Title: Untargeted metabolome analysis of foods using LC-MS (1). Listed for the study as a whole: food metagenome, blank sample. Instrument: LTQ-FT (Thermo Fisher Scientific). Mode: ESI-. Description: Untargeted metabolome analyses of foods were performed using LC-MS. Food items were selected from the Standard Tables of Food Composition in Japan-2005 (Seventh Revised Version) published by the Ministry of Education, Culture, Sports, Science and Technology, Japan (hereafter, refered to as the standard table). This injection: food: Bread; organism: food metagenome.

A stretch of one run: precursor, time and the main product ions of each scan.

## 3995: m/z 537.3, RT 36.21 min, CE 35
mass = 307.0 332.1 361.4 362.5 391.5 397.5 477.0 490.7 493.1 495.5 507.5 521.6 522.4 523.3
Relative = 6 3 10 3 4 4 2 8 5 10 2 35 100 21

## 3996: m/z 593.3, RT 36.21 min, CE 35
mass = 388.2 414.3 431.3 473.4 492.0 502.8 503.4 515.4 533.4 548.1 550.5 557.4 571.4 575.3
Relative = 2 3 100 10 3 6 57 4 12 7 3 4 3 13

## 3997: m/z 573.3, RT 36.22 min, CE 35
mass = 343.2 513.4 525.5 537.3 543.4 555.3
Relative = 2 7 3 7 100 25

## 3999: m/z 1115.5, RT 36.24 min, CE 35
mass = 1027.7 1028.6 1035.5 1041.6 1042.5 1053.4 1054.5 1071.4 1072.5 1085.6 1086.5 1094.9 1097.4 1098.5
Relative = 25 10 9 7 18 12 31 100 93 23 13 15 33 17

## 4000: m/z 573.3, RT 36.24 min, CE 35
mass = 313.3 468.3 513.5 525.4 537.4 543.4 544.4 555.4
Relative = 2 3 7 4 6 100 3 32

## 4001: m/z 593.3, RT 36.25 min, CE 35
mass = 413.2 431.2 473.3 503.3 515.4 533.4 547.9 557.0 557.7 574.5 575.4
Relative = 3 100 7 59 2 4 2 4 2 3 7

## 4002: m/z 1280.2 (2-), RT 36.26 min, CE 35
mass = 1168.9 1198.9 1200.0 1207.3 1243.3 1244.1 1249.4 1256.5 1258.3 1259.3 1262.0 1265.5
Relative = 3 2 2 3 19 3 19 11 100 5 4 15

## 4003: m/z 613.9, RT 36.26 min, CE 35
mass = 246.9 356.5 366.2 377.3 415.3 421.4 433.2 534.9 537.2 570.5 578.0 591.5 595.6 604.6
Relative = 10 16 12 18 14 20 15 12 15 100 26 12 36 10

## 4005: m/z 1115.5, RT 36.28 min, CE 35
mass = 1010.4 1014.4 1015.5 1027.7 1028.4 1042.6 1053.5 1054.5 1071.4 1072.6 1085.4 1086.5 1097.7 1098.5
Relative = 14 9 10 13 18 8 10 26 57 100 13 16 18 25

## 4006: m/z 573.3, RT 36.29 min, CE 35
mass = 513.4 525.6 537.5 543.3 544.4 555.4
Relative = 9 3 5 100 3 28

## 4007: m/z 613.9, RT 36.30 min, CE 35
mass = 347.1 391.0 437.2 509.3 517.3 523.4 567.9 569.0 570.5 577.1 579.4 584.1 595.9 596.7
Relative = 19 60 25 23 24 94 34 27 100 32 22 23 40 31

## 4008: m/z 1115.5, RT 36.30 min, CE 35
mass = 892.5 894.3 1011.5 1029.3 1043.6 1054.3 1055.5 1072.2 1073.4 1085.1 1086.3 1095.0 1098.5 1099.5
Relative = 10 9 9 10 11 9 16 42 100 9 11 32 12 37

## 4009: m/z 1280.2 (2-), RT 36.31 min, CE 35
mass = 1100.0 1143.4 1198.9 1243.5 1244.4 1247.4 1249.0 1250.0 1258.3 1261.7 1262.7 1264.3 1265.5 1894.7
Relative = 4 5 4 31 5 10 6 6 100 4 7 5 25 4

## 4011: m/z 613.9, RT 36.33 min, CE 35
mass = 358.5 421.0 468.5 498.5 523.2 526.0 552.6 553.5 569.4 570.4 592.2 595.2 596.2 604.3
Relative = 52 97 57 63 64 100 55 97 99 98 91 100 81 73

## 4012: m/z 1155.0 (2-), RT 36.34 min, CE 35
mass = 997.4 1052.3 1053.0 1061.3 1062.3 1103.8 1124.1 1124.8 1131.1 1136.7 1137.6 1140.0 1140.8 1900.7
Relative = 21 19 10 100 10 10 16 11 34 33 61 15 10 11

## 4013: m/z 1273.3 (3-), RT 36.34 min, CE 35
mass = 1044.3 1050.5 1077.4 1228.4 1234.3 1235.0 1240.3 1246.9 1252.7 1254.7 1567.6 1576.1 1576.9 1860.8
Relative = 7 8 4 4 29 4 100 2 3 6 4 5 3 3

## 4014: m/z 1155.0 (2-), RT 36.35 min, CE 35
mass = 997.1 1025.5 1040.3 1046.2 1052.0 1061.0 1061.9 1089.5 1124.2 1131.0 1136.8 1137.5 1140.0 1900.7
Relative = 11 11 10 14 11 100 13 11 15 38 20 45 23 12

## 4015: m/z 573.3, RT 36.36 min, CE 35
mass = 513.4 526.5 543.3 544.3 555.4 556.4
Relative = 3 2 100 30 30 8

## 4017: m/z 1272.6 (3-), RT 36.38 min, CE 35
mass = 1000.2 1050.6 1056.4 1165.0 1228.1 1228.8 1230.4 1234.3 1240.3 1441.0 1575.9 1576.6 1860.7 1998.4
Relative = 4 11 4 6 11 11 4 55 100 3 18 5 6 56

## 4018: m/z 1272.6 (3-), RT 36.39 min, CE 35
mass = 1050.5 1111.6 1147.9 1228.5 1229.2 1230.3 1234.3 1234.9 1240.5 1255.4 1567.2 1576.0 1576.9 1860.7
Relative = 6 2 3 7 3 5 27 17 100 4 3 13 6 2

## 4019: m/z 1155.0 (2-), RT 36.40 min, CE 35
mass = 997.2 1046.4 1052.3 1060.9 1061.5 1080.7 1125.6 1131.3 1132.5 1137.1 1138.1 1139.7 1140.5 1288.6
Relative = 18 19 49 42 72 27 18 87 19 100 34 19 29 15

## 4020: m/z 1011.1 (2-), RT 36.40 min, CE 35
mass = 967.4 980.4 989.3
Relative = 2 3 100

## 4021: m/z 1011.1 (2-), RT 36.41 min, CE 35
mass = 967.2 974.0 989.1 989.7
Relative = 4 2 100 3

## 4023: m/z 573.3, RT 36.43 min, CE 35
mass = 468.3 513.3 525.4 543.4 544.4 555.4 556.5
Relative = 3 6 4 100 29 27 7

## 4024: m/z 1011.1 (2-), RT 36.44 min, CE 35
mass = 967.0 989.1 989.7 1960.8
Relative = 3 100 6 6

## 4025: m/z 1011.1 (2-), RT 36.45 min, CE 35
mass = 989.3 990.2
Relative = 100 2

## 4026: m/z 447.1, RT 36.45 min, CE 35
mass = 182.8 197.0 239.1 249.2 257.0 267.0 271.1 285.2 339.0 385.5 387.2 410.4 415.3 429.2
Relative = 5 11 3 38 38 22 6 3 3 4 9 5 25 100

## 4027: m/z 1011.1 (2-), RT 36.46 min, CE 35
mass = 967.6 980.7 989.7
Relative = 2 2 100

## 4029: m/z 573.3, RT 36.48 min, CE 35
mass = 468.3 513.4 525.4 543.4 544.4 555.3 556.4
Relative = 2 6 4 100 32 26 8

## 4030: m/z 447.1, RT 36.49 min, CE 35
mass = 183.0 197.1 231.1 249.0 257.2 267.0 271.1 285.1 374.4 385.2 386.2 387.2 415.1 429.2
Relative = 5 19 4 58 33 39 10 11 4 5 8 13 42 100

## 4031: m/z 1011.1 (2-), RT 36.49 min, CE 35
mass = 980.2 989.3 990.3
Relative = 3 100 2

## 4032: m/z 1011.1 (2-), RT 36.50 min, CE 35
mass = 965.3 989.1 989.7
Relative = 4 100 6

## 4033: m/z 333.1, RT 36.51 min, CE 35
mass = 113.0 115.0 125.0 142.0 143.0 160.9 167.0 171.1 225.1 227.0 244.9 274.0 287.1 315.2
Relative = 8 11 24 13 7 19 5 90 100 7 7 5 30 21

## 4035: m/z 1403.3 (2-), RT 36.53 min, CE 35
mass = 1385.4 1388.2 1980.4
Relative = 4 4 100

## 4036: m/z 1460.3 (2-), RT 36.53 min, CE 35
mass = 1416.7 1988.4 1996.1
Relative = 2 100 3

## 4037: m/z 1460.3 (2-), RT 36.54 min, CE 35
mass = 1010.6 1280.6 1372.6 1394.7 1401.7 1416.7 1424.3 1442.6 1905.5 1948.5 1967.4 1976.0 1987.1 1999.4
Relative = 35 30 58 78 51 77 50 28 31 44 100 41 31 63

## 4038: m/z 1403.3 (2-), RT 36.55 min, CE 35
mass = 1243.6 1246.6 1274.4 1281.6 1293.1 1311.8 1313.7 1322.8 1339.1 1358.7 1373.0 1385.6 1386.7 1985.8
Relative = 23 20 24 29 34 59 51 25 50 68 43 23 32 100

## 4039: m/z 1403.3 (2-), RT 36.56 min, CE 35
mass = 687.2 1131.6 1302.6 1372.5 1378.8 1380.2 1382.4 1384.8 1387.6 1388.3 1844.3 1902.2 1937.0 1990.2
Relative = 25 50 37 58 100 30 38 72 50 28 35 28 34 31

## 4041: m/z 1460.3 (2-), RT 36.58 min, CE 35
mass = 1089.3 1176.7 1307.4 1409.1 1415.3 1416.8 1421.4 1432.8 1438.2 1442.9 1445.6 1863.5 1975.8 1980.9
Relative = 9 4 8 12 11 25 6 8 12 8 16 20 100 6

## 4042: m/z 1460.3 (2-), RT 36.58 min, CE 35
mass = 742.5 1123.8 1299.3 1398.4 1400.8 1412.9 1416.6 1430.8 1442.6 1941.0 1946.1 1954.6 1972.9 1988.6
Relative = 7 17 10 7 7 17 30 17 26 7 7 11 9 100

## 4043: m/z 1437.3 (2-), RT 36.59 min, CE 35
mass = 637.4 1212.3 1229.6 1304.6 1305.3 1310.9 1319.9 1392.5 1398.7 1401.4 1407.4 1413.1 1413.9 1422.4
Relative = 6 16 2 3 3 2 15 5 7 5 48 10 22 100

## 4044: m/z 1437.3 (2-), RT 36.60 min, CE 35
mass = 637.3 1212.2 1212.9 1230.0 1305.1 1319.6 1320.2 1398.6 1402.0 1407.0 1407.8 1413.9 1416.5 1422.7
Relative = 5 3 8 4 4 3 12 3 4 5 36 25 3 100

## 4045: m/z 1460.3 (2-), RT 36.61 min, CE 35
mass = 1275.0 1276.8 1361.4 1370.9 1380.2 1407.3 1412.4 1416.3 1417.6 1422.4 1434.5 1439.0 1443.6 1929.0
Relative = 8 11 14 8 64 13 6 100 11 16 10 6 6 94

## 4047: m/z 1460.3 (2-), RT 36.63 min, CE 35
mass = 734.3 1261.4 1360.0 1369.9 1401.0 1416.4 1437.3 1438.1 1441.4 1442.5 1529.7 1856.7 1904.9 1993.6
Relative = 44 45 35 89 38 44 37 100 35 68 45 72 59 36

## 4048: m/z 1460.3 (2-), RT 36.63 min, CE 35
mass = 1242.2 1274.7 1300.6 1325.8 1368.5 1381.7 1388.7 1416.6 1428.0 1430.4 1438.9 1891.8 1907.7 1979.0
Relative = 33 78 39 49 30 41 40 97 100 33 37 91 40 23

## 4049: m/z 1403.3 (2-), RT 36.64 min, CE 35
mass = 1155.9 1240.6 1271.7 1342.1 1344.0 1359.2 1363.0 1366.3 1370.3 1375.8 1384.5 1385.3 1929.9 1985.3
Relative = 26 67 25 42 20 18 21 100 38 17 19 24 19 35

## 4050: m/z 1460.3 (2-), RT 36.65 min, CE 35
mass = 787.1 1138.5 1217.8 1263.9 1399.6 1415.6 1421.6 1426.9 1432.9 1437.5 1441.6 1495.1 1647.6 1720.9
Relative = 18 17 20 38 17 18 27 100 35 26 44 24 24 37

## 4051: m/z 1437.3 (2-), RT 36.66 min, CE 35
mass = 637.3 1212.3 1220.9 1229.9 1304.8 1319.8 1378.0 1392.6 1398.6 1407.5 1413.1 1413.7 1416.3 1422.4
Relative = 5 18 4 5 7 16 4 4 5 55 7 23 5 100

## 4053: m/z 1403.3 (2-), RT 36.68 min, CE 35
mass = 1171.0 1199.6 1322.6 1323.6 1349.3 1357.5 1360.0 1378.1 1380.8 1388.1 1432.5 1900.9 1915.1 1994.5
Relative = 73 39 100 59 83 48 50 57 40 57 100 62 86 42

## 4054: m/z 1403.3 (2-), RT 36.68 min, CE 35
mass = 1075.2 1232.5 1256.9 1263.7 1296.0 1324.8 1344.6 1354.6 1374.3 1384.8 1385.6 1389.1 1991.5 1999.4
Relative = 37 33 39 50 24 83 35 29 62 66 76 100 36 40

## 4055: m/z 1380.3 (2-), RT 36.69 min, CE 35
mass = 771.5 789.5 1226.6 1276.9 1350.9 1359.5 1362.9 1363.8 1515.8 1516.8 1873.9 1875.0 1970.9 1971.9
Relative = 66 17 41 33 26 100 38 16 32 15 31 15 90 53

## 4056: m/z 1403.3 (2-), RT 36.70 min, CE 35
mass = 1994.1
Relative = 100

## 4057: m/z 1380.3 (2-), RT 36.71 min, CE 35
mass = 771.4 772.4 1226.6 1227.6 1277.0 1350.9 1359.8 1363.1 1364.0 1875.0 1970.9 1971.9 1972.9 1994.1
Relative = 54 23 36 23 24 26 90 32 31 27 39 100 36 21

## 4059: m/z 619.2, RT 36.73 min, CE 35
mass = 457.4 531.1 537.4 573.3 574.2 600.8 601.5
Relative = 2 4 4 100 2 3 2

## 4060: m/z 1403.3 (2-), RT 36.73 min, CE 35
mass = 573.2 660.3 824.7 1041.6 1250.5 1272.1 1358.4 1372.7 1379.8 1387.4 1526.8 1848.9 1988.3 1989.3
Relative = 27 24 42 100 55 37 22 29 41 36 36 45 43 51

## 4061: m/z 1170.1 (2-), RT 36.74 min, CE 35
mass = 923.7 968.7 1008.4 1080.5 1089.6 1125.1 1126.4 1138.5 1139.5 1147.7 1152.3 1153.0 1693.2 1938.5
Relative = 20 29 60 100 20 39 43 22 22 30 32 22 20 28

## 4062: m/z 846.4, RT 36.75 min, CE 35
mass = 455.4 512.2 542.3 547.1 586.5 604.3 671.2 715.3 772.4 784.3 802.4 810.4 816.3 828.4
Relative = 4 11 10 6 7 5 4 12 16 14 100 3 23 34

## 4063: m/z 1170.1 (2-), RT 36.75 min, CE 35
mass = 629.6 949.2 968.8 1008.8 1059.3 1076.6 1080.6 1089.7 1126.0 1148.5 1149.4 1150.4 1152.8 1154.5
Relative = 27 28 30 61 19 38 48 24 74 24 25 49 100 17

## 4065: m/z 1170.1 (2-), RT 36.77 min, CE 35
mass = 1020.7 1074.1 1082.3 1129.1 1134.8 1139.1 1147.8 1151.3 1152.2 1152.9 1153.6 1155.1 1822.7 1992.3
Relative = 8 6 7 8 5 18 16 10 10 18 8 8 6 100

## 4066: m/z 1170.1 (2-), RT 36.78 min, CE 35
mass = 469.0 649.1 760.2 1080.4 1089.4 1111.0 1116.6 1125.8 1134.4 1138.9 1152.3 1154.2 1155.6 1988.7
Relative = 47 49 32 52 92 30 43 100 32 42 38 33 33 44

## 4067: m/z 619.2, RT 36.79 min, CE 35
mass = 573.3 583.5
Relative = 100 4

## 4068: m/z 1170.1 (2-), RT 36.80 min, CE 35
mass = 1008.7 1055.5 1080.6 1089.4 1090.1 1091.2 1116.3 1126.2 1140.3 1148.3 1149.1 1152.5 1946.3 1989.2
Relative = 39 11 15 55 38 13 11 36 19 17 12 40 32 100

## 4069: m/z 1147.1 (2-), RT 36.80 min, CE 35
mass = 909.5 939.5 940.5 1015.5 1036.5 1123.0 1123.7 1129.0 1129.7 1132.2 1257.7 1354.6 1355.7 1963.4
Relative = 9 46 9 9 10 12 22 9 8 100 10 47 18 41

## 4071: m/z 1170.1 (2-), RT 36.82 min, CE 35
mass = 1070.5 1101.4 1124.5 1130.7 1135.0 1139.0 1139.6 1141.9 1147.5 1148.4 1152.4 1155.4 1994.5 1996.6
Relative = 38 78 48 35 100 39 62 47 31 51 91 31 41 53

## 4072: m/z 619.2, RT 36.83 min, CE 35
mass = 499.5 573.3 574.3 582.8
Relative = 3 100 3 2

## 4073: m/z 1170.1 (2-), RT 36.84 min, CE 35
mass = 1076.6 1088.7 1108.6 1115.5 1125.8 1139.5 1147.5 1148.9 1151.7 1152.6 1153.9 1155.8 1943.5 1985.5
Relative = 74 45 36 36 35 33 52 100 96 48 32 32 55 35

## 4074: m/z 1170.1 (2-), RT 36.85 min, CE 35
mass = 1008.6 1009.3 1029.9 1056.9 1080.7 1087.6 1089.5 1096.9 1117.6 1130.6 1134.2 1147.3 1152.6 1905.3
Relative = 25 14 19 12 15 10 43 14 12 14 9 17 100 24

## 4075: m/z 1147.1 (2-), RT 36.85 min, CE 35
mass = 909.6 921.4 939.4 940.5 1036.5 1123.3 1128.8 1129.6 1132.2 1257.7 1258.6 1354.6 1355.7 1987.2
Relative = 6 6 45 13 7 37 7 14 100 11 6 44 21 85

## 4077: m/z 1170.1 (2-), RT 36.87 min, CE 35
mass = 989.5 1004.4 1088.6 1097.5 1125.8 1129.6 1138.5 1148.1 1151.4 1153.9 1155.4 1935.5 1968.1 1996.6
Relative = 58 41 58 55 59 38 54 80 48 34 70 38 100 41

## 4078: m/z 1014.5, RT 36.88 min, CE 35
mass = 541.4 741.5 926.5 940.4 952.5 966.3 970.4 983.6 984.5 991.7 996.5 997.2
Relative = 3 8 4 11 20 3 100 2 26 5 22 3

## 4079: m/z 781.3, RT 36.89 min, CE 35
mass = 552.8 597.9 603.1 608.9 677.4 700.3 729.5 735.3 737.5 738.9 758.7 763.3 766.0 772.0
Relative = 12 14 11 17 10 17 20 68 23 11 100 34 21 17

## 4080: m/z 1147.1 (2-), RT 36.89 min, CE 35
mass = 810.6 909.4 921.4 939.5 940.5 1015.5 1036.6 1101.6 1123.1 1129.2 1132.4 1257.7 1354.5 1355.6
Relative = 8 10 6 43 10 8 9 6 30 24 100 12 49 22

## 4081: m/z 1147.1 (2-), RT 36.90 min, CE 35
mass = 848.1 909.5 939.5 940.5 1015.3 1036.5 1056.3 1101.8 1123.1 1124.3 1128.7 1132.0 1257.7 1354.6
Relative = 7 8 51 10 10 8 14 7 37 30 29 100 14 55

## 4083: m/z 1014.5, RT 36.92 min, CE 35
mass = 409.2 741.5 759.4 926.4 940.4 952.4 966.5 970.4 978.3 984.4 992.2 996.5
Relative = 2 7 3 3 14 18 2 100 3 30 4 15

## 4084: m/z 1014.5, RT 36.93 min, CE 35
mass = 741.6 742.5 817.3 927.3 940.6 941.5 953.4 971.4 984.5 985.6 997.5 1000.2
Relative = 3 4 4 4 3 6 18 100 10 18 18 3

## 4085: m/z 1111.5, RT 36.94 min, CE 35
mass = 913.6 952.4 980.4 1005.4 1010.6 1023.5 1049.4 1051.6 1067.5 1087.6 1088.8 1093.4
Relative = 2 3 2 2 3 33 15 3 100 4 4 27

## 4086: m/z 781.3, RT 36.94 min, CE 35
mass = 255.3 578.1 618.1 685.5 691.1 699.8 735.2 736.2 738.7 749.4 759.3 763.0 763.9 771.8
Relative = 34 38 35 35 69 40 100 60 49 33 48 59 40 30

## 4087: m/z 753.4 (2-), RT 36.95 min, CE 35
mass = 618.6 708.6 731.8 732.6 825.5
Relative = 2 2 100 19 2

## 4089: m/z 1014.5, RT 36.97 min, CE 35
mass = 741.4 759.2 816.5 899.4 926.4 940.5 952.5 966.4 970.4 983.2 984.5 991.5 992.3 996.4
Relative = 5 2 4 2 3 13 16 2 100 2 26 3 3 23

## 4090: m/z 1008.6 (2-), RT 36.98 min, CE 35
mass = 738.1 760.1 865.8 887.8 955.8 962.8 965.1 977.5 978.1 984.8 986.8 990.8 993.9 1994.2
Relative = 29 46 6 12 7 11 9 33 39 21 100 12 15 22

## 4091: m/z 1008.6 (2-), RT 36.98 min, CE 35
mass = 641.4 737.8 760.0 955.5 962.4 964.8 971.7 977.6 984.6 986.7 990.5 993.8 1974.8 1994.7
Relative = 7 14 35 5 7 7 6 53 18 100 7 7 56 6

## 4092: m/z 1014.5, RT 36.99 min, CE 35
mass = 741.3 742.5 927.3 933.4 935.5 941.5 952.5 953.5 970.7 971.5 984.3 985.5 993.3 997.4
Relative = 4 8 6 4 4 16 7 14 48 100 9 27 11 30

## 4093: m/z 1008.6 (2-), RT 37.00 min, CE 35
mass = 738.5 760.3 761.1 824.8 846.6 888.3 956.1 963.3 965.2 978.2 985.2 987.2 991.2 1878.6
Relative = 35 36 9 9 12 11 10 9 9 79 19 100 9 12

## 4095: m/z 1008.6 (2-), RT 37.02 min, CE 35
mass = 685.5 701.2 738.0 760.1 846.6 928.0 955.7 963.0 965.0 978.0 984.6 986.7 990.8 993.9
Relative = 11 8 21 43 11 8 8 10 9 100 17 100 22 14

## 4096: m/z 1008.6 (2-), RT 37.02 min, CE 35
mass = 681.4 738.1 760.2 824.3 846.0 955.6 971.7 977.5 978.2 984.5 986.5 987.2 990.4 993.8
Relative = 12 20 41 8 8 13 10 38 29 28 100 31 8 15

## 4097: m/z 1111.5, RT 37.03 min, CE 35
mass = 856.6 913.4 976.3 1001.8 1005.6 1010.4 1023.4 1030.3 1049.5 1067.5 1070.5 1089.4 1092.9 1093.6
Relative = 2 4 2 3 6 4 28 7 12 100 2 2 6 23

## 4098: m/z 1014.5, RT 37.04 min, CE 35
mass = 742.5 900.3 925.5 927.7 933.9 941.4 953.4 970.6 971.5 976.5 985.2 993.3 996.6 997.4
Relative = 10 8 7 10 6 10 28 44 100 6 30 18 9 26

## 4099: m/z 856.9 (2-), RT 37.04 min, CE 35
mass = 696.6 697.5 712.5 713.4 729.5 771.3 794.1 823.4 824.2 825.0 827.2 835.0 839.9 840.6
Relative = 75 4 22 4 3 11 3 9 100 13 3 3 29 20

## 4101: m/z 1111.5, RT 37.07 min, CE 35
mass = 685.3 913.5 1005.3 1006.0 1023.6 1029.9 1049.5 1065.0 1067.5 1080.3 1084.7 1088.8 1089.5 1093.6
Relative = 2 6 3 2 36 3 9 4 100 3 3 4 3 39

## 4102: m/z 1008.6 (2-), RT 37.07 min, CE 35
mass = 641.4 703.5 737.9 738.6 760.1 846.6 955.5 958.5 965.3 971.6 977.7 984.7 986.9 994.1
Relative = 8 15 19 13 39 14 12 7 18 8 50 20 100 11

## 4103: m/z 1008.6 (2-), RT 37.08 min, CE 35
mass = 703.4 738.0 760.0 837.2 878.0 955.8 963.2 964.3 977.9 986.5 987.2 990.1 993.7 1991.3
Relative = 13 18 36 17 24 10 15 14 84 100 33 10 13 66
